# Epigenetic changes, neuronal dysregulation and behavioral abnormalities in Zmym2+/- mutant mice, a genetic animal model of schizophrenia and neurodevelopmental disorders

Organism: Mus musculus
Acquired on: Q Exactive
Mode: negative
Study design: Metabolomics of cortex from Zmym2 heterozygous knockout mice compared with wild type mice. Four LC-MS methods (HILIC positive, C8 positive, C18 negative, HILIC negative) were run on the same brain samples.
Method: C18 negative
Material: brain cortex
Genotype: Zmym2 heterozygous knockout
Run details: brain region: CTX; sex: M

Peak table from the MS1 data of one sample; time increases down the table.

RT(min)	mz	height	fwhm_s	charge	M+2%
8.61	122.976	9.0e5	3	-	-
8.61	117.929	8.0e5	1	-	-
8.61	88.988	6.5e5	4	-	-
8.61	146.962	3.2e5	3	-	-
8.63	112.986	1.1e6	1	-	-
8.63	117.929	7.0e5	1	-	-
8.64	140.986	5.7e5	5	-	-
8.65	387.286	7.7e5	3	1	3
8.66	315.181	1.5e6	5	1	-
8.66	112.986	1.2e6	2	-	-
8.66	117.929	7.8e5	2	-	-
8.66	98.956	6.3e5	3	-	-
8.66	146.962	3.5e5	6	-	-
8.67	88.988	6.6e5	2	-	-
8.67	122.976	8.9e5	4	-	-
8.67	150.963	3.6e5	24	-	-
8.68	112.986	1.2e6	1	-	-
8.68	117.929	7.8e5	2	-	-
8.68	98.956	7.2e5	1	-	-
8.68	140.986	5.5e5	5	-	-
8.69	87.925	5.2e5	113	-	-
8.69	117.019	4.0e5	48	-	-
8.70	98.956	6.4e5	1	-	-
8.70	117.929	7.6e5	2	-	-
8.71	112.986	1.1e6	2	-	-
8.75	243.160	2.2e6	5	1	-
8.75	146.963	3.2e5	7	-	-
8.75	88.988	5.8e5	2	-	-
8.76	117.929	7.3e5	3	-	-
8.76	98.956	6.1e5	4	-	-
8.78	112.986	1.2e6	4	1	-
8.78	88.988	6.2e5	2	-	-
8.78	114.934	3.3e5	9	-	-
8.79	122.976	9.0e5	3	-	-
8.79	98.956	6.0e5	3	-	-
8.79	112.986	1.1e6	2	-	-
8.81	117.929	7.4e5	2	-	-
8.82	112.986	1.1e6	1	-	-
8.84	481.041	9.1e5	3	1	-
8.84	117.929	7.5e5	3	-	-
8.84	140.986	5.4e5	2	-	-
8.84	112.986	1.2e6	4	-	-
8.86	98.956	6.4e5	3	-	-
8.86	88.988	5.9e5	2	-	-
8.86	140.986	5.5e5	7	-	-
8.87	146.962	3.2e5	1	-	-
8.89	117.929	7.5e5	2	-	-
8.89	88.988	5.6e5	3	-	-
8.91	270.207	5.5e5	3	1	-
8.94	117.929	7.7e5	4	-	-
8.95	112.986	1.2e6	3	-	-
8.95	146.963	3.1e5	4	-	-
8.98	117.929	7.2e5	1	-	-
9.00	117.929	7.5e5	2	-	-
9.00	88.988	6.6e5	3	-	-
9.01	122.976	9.6e5	5	-	-
9.02	112.986	1.3e6	6	-	-
9.02	117.929	7.9e5	1	-	-
9.02	150.963	3.6e5	24	-	-
9.02	152.986	3.6e5	76	-	-
9.02	138.970	3.7e5	38	-	-
9.03	88.988	6.3e5	5	-	-
9.04	117.929	7.7e5	1	-	-
9.04	140.986	5.9e5	5	-	-
9.06	117.929	7.2e5	1	-	-
9.06	140.986	5.0e5	3	-	-
9.08	117.929	7.2e5	3	-	-
9.09	229.180	5.6e5	5	-	-
9.09	88.988	5.2e5	2	-	-
9.10	140.986	4.9e5	3	-	-
9.11	88.988	5.5e5	2	-	-
9.11	117.929	7.7e5	5	-	-
9.13	325.202	1.3e6	3	1	3
9.14	98.956	5.7e5	5	-	-
9.15	88.988	6.0e5	4	-	-
9.15	87.008	3.5e5	228	-	-
9.16	112.986	1.1e6	2	-	-
9.16	98.956	6.2e5	3	-	-
9.16	122.976	8.8e5	1	-	-
9.17	140.986	4.9e5	3	-	-
9.17	112.986	1.2e6	3	-	-
9.17	117.929	8.1e5	1	-	-
9.18	122.976	8.9e5	1	-	-
9.20	117.929	7.7e5	2	-	-
9.21	122.976	9.1e5	2	-	-
9.23	568.267	3.4e5	107	-	-
9.24	112.986	1.2e6	3	-	-
9.24	122.976	9.2e5	2	1	-
9.24	117.929	7.6e5	3	-	-
9.24	98.956	5.8e5	1	-	-
9.24	140.986	4.9e5	3	-	-
9.24	88.988	5.7e5	3	-	-
9.27	98.956	5.4e5	4	-	-
9.27	88.988	5.7e5	2	-	-
9.28	117.929	8.1e5	2	-	-
9.28	525.137	3.3e5	3	1	-
9.29	122.976	9.4e5	3	-	-
9.29	140.986	4.9e5	4	-	-
9.31	329.197	3.1e5	3	1	-
9.36	122.976	9.1e5	4	-	-
